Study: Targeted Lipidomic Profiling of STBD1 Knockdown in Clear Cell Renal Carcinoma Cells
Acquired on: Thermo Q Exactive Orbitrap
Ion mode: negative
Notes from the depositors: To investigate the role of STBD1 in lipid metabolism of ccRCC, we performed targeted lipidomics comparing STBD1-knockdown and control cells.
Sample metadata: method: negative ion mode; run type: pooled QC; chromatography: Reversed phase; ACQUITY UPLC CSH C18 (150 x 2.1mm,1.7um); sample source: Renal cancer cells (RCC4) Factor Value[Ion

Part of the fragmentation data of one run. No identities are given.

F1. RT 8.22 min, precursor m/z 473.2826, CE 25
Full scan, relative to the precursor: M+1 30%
strong (>30%): 473.2822
weak (<5%): 97.9657 158.1226 256.1145

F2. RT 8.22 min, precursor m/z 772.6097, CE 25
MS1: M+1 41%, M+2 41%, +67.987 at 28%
strong (>30%): 722.6169
medium (5-30%): 168.0427
weak (<5%): 78.9572 574.5771 600.5378 685.4851

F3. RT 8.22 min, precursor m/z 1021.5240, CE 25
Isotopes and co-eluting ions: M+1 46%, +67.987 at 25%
strong (>30%): 885.5514
medium (5-30%): 152.9957 223.0011 241.0112 283.2650 303.2322 419.2579 581.3107 713.8453
weak (<5%): 78.9572 868.2121

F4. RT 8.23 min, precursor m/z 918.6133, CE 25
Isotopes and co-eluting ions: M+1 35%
strong (>30%): 112.9844
medium (5-30%): 180.9727 722.6157
weak (<5%): 154.1657 538.7104

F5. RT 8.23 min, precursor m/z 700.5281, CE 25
strong (>30%): 700.5328
medium (5-30%): 124.8996 253.2163 267.2328 343.1754 439.7610 580.6315 580.7087

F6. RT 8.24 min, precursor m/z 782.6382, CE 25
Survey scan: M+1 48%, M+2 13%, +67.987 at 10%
strong (>30%): 722.6169
medium (5-30%): 168.0424
weak (<5%): 78.9576

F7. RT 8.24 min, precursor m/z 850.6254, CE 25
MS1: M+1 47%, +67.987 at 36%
strong (>30%): 112.9844
medium (5-30%): 255.2327 327.2334 722.6174
weak (<5%): 283.2453 790.5368

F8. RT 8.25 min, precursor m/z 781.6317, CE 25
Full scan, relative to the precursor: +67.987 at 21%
strong (>30%): 721.6108
medium (5-30%): 168.0424
weak (<5%): 78.9570

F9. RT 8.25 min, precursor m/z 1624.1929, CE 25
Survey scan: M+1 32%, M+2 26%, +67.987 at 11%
strong (>30%): 97.4772 112.9840 241.0115 885.5493 886.5531
medium (5-30%): 98.5076 127.1204 134.2188 157.8824 164.5672 171.3945 207.6562 283.2636 303.2328 419.2542

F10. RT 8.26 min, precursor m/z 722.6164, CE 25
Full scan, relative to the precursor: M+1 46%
strong (>30%): 168.0423 722.6168
medium (5-30%): 78.9576
weak (<5%): 80.0768 135.0285 295.1573 580.6286 580.7079 677.2184

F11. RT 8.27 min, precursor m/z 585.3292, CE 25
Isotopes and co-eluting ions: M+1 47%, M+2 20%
strong (>30%): 159.0838

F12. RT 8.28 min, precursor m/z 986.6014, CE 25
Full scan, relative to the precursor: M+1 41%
strong (>30%): 112.9844
medium (5-30%): 180.9722 248.9609 690.8441 955.7501
weak (<5%): 156.8432

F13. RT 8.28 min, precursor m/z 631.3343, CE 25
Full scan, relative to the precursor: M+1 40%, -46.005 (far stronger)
strong (>30%): 159.0844 208.9556 212.8405 297.9647 550.7945
medium (5-30%): 190.1426

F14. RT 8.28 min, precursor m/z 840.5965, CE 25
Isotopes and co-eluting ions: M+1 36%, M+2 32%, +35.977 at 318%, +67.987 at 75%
strong (>30%): 102.9554
medium (5-30%): 100.0663 223.2551 295.0585 329.1433 681.8477 722.6134 761.4364

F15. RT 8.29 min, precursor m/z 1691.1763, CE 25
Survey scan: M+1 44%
strong (>30%): 97.4760 310.8004 502.8021 529.5073 580.6115 885.5466 1048.2211 1091.8748 1188.6611

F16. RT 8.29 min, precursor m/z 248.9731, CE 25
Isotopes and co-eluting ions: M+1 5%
strong (>30%): 248.9732
weak (<5%): 112.9844

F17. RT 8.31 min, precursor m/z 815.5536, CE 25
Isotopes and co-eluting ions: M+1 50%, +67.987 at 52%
strong (>30%): 112.9844
medium (5-30%): 279.2327 651.5350 687.5389
weak (<5%): 83.1026 94.0017 152.9083 597.8400

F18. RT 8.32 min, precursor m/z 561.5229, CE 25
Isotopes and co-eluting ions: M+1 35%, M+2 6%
strong (>30%): 97.4780 270.4055 515.5184
medium (5-30%): 85.7119 90.2917 96.9187 188.5104 264.5486 283.6175 378.5916

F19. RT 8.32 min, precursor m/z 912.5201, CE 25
strong (>30%): 112.9844
medium (5-30%): 152.9949 174.9555 180.9722 241.0119 283.2638 284.2681 329.2495 330.2531 420.2609
weak (<5%): 78.9572 223.0011 242.0150 297.0400 419.2565 581.3128 582.3166

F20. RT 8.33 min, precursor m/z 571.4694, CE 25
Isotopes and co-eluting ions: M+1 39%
strong (>30%): 127.9685 362.2085 519.2313 532.4514

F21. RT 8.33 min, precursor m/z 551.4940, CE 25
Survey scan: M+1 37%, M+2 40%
strong (>30%): 97.4805 209.5878
medium (5-30%): 76.2167 94.6683 105.2995 117.7071 146.0187

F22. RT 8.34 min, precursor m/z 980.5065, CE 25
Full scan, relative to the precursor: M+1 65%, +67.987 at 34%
strong (>30%): 112.9844
medium (5-30%): 174.9553 580.6535 912.5667
weak (<5%): 110.0428 121.0791 126.1328 176.0257 180.9726 234.1626 248.9606 323.7528 529.9927 580.5715 580.7346 831.9103 963.1326

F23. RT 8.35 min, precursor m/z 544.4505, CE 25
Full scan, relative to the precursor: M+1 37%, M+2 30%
strong (>30%): 97.4755 97.4818 112.8945 115.2598

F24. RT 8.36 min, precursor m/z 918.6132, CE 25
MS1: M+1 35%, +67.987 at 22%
strong (>30%): 112.9844
medium (5-30%): 110.9744 186.9286 213.9759 722.6216 782.4954 850.4846

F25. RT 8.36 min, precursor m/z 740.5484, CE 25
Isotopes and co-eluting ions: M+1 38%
strong (>30%): 241.2171 288.2927 740.5425
medium (5-30%): 76.9557 163.1653 225.1337 227.2009 255.2329 281.9849 379.1699 580.5720 580.6531 690.5083

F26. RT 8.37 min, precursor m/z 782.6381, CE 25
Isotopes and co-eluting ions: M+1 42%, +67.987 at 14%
strong (>30%): 722.6168
medium (5-30%): 168.0423
weak (<5%): 78.9576 152.9949 255.2326

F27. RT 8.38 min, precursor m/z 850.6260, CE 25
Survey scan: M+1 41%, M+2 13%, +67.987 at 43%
strong (>30%): 112.9844
medium (5-30%): 152.9949 255.2325 281.2493 327.2329 722.6198 782.4963 790.5402
weak (<5%): 108.0738 259.8160 391.1459 572.7290 576.7951 745.4724

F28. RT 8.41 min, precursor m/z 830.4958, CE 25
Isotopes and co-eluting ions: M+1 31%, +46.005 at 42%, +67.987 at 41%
strong (>30%): 96.9680 161.8804 255.2326 281.2484 283.2411 327.2328 570.7476 593.2577 672.5069 751.4642 762.5089

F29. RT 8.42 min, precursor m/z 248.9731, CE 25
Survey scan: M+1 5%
strong (>30%): 248.9731
weak (<5%): 248.9193 249.0263

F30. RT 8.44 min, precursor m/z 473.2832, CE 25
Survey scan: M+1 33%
strong (>30%): 473.2818
weak (<5%): 81.9495 108.9411 197.9103 259.1673 285.9062 308.9691

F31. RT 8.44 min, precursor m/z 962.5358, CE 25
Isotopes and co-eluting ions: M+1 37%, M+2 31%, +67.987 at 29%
strong (>30%): 112.9843
medium (5-30%): 183.2350 352.2585 401.9542 490.7649 908.6857 916.9774

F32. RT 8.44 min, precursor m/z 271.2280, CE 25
strong (>30%): 271.2273
medium (5-30%): 76.0820 97.4791 107.3603 143.2080

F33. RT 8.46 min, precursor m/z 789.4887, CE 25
strong (>30%): 281.2487 282.2525 283.2429 284.2462 301.2176 302.2212 327.2332 328.2368 721.5022
medium (5-30%): 78.9573 140.0109 196.0375 229.1960 257.2273 258.2304 436.2827 437.2867 478.2957 479.2975
weak (<5%): 89.0229 177.1659 230.2005 321.8922 459.1946 523.4344

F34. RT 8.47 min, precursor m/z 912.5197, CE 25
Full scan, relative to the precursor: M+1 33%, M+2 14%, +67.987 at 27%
strong (>30%): 112.9844
weak (<5%): 83.8691 104.9515 167.8523 180.9725 337.0226 449.2360 457.3009 471.4070 657.0524

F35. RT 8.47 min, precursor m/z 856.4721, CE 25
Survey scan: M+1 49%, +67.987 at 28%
strong (>30%): 281.2493 301.2173 327.2328 720.4982 788.5228
medium (5-30%): 112.9842 113.9246 257.2281 283.2433 402.2213 412.3379 418.2775 436.2832 478.2962
weak (<5%): 221.0760

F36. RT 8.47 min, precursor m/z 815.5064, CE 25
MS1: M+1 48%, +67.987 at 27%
strong (>30%): 112.9844 255.2328 281.2484 747.5187
medium (5-30%): 152.9950 188.0876 299.6931 301.2173 302.2212 308.2902 580.5301 580.6053

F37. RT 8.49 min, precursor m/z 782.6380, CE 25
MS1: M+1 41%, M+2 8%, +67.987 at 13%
strong (>30%): 722.6168
medium (5-30%): 78.9570 83.0236 168.0423
weak (<5%): 80.9148

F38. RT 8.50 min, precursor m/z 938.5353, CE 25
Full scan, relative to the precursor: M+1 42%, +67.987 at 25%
strong (>30%): 112.9844
medium (5-30%): 129.9762 478.5544 550.5684 870.4667
weak (<5%): 76.9337 127.9035 176.2227 425.7863

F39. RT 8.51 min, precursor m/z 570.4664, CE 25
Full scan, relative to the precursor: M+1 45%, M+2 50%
strong (>30%): 87.0650 107.0862 418.9037 496.1235

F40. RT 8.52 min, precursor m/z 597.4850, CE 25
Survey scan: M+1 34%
strong (>30%): 208.1421 227.7520 306.6750 452.4964

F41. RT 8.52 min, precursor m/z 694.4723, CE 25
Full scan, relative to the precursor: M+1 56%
strong (>30%): 115.9195 158.9746
medium (5-30%): 77.9778 100.9320 541.8629 635.6879 678.2534

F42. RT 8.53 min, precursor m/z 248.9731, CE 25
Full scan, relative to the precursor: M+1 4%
strong (>30%): 248.9732
weak (<5%): 112.9846

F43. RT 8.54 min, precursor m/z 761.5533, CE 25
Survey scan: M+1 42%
strong (>30%): 78.9570 152.9953 255.2335 283.2657 284.2666 420.2602 674.4822 701.5577
medium (5-30%): 99.8698 117.1555 120.8953 158.0817 253.2180 256.2363 264.9911 281.2496 282.2515 328.9293 357.7769 390.2094 391.2231 392.2281 419.2565 437.2693 564.1307 576.8973 628.6066

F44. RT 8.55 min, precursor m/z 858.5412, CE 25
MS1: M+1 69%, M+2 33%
strong (>30%): 100.9323 115.9195 158.9747
weak (<5%): 99.9239 116.9272 283.2646

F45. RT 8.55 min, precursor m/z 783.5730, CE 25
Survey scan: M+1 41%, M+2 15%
strong (>30%): 84.0077 536.5067 698.5615 723.6230
medium (5-30%): 78.9574 80.0474 80.9149 83.0229 89.0225 101.0227 113.0231 119.0339 168.0430 280.2689 364.9861 456.9930 775.3804

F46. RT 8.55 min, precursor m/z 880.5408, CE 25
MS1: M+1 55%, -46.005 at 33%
strong (>30%): 112.9844
medium (5-30%): 174.9552 180.9729 281.2485 282.2517 329.2489 330.2522 820.5795
weak (<5%): 202.8245 251.2353 283.2549 330.7124 580.5093 666.6246

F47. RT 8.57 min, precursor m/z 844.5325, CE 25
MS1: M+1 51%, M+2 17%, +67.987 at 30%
strong (>30%): 112.9844
weak (<5%): 91.9340 303.2312 679.6459

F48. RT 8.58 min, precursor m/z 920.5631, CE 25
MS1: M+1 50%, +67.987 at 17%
strong (>30%): 112.9844
medium (5-30%): 191.8517 264.7581 341.1491 366.8899 722.7222

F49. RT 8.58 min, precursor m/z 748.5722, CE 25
strong (>30%): 255.2324 281.2484 282.2516 301.2163 302.2213 688.5474
medium (5-30%): 119.9482 168.0427 253.2177 256.2350 258.2315 273.0980 303.2245 328.3186 418.2811 463.3026 580.5462 580.6265 595.4225 621.9169 689.5697

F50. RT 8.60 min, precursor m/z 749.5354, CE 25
strong (>30%): 689.5604
medium (5-30%): 168.0424 255.2329 283.2645
weak (<5%): 78.9576 749.5330

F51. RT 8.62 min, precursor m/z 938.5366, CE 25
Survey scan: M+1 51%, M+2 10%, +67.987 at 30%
strong (>30%): 112.9844
medium (5-30%): 180.9721
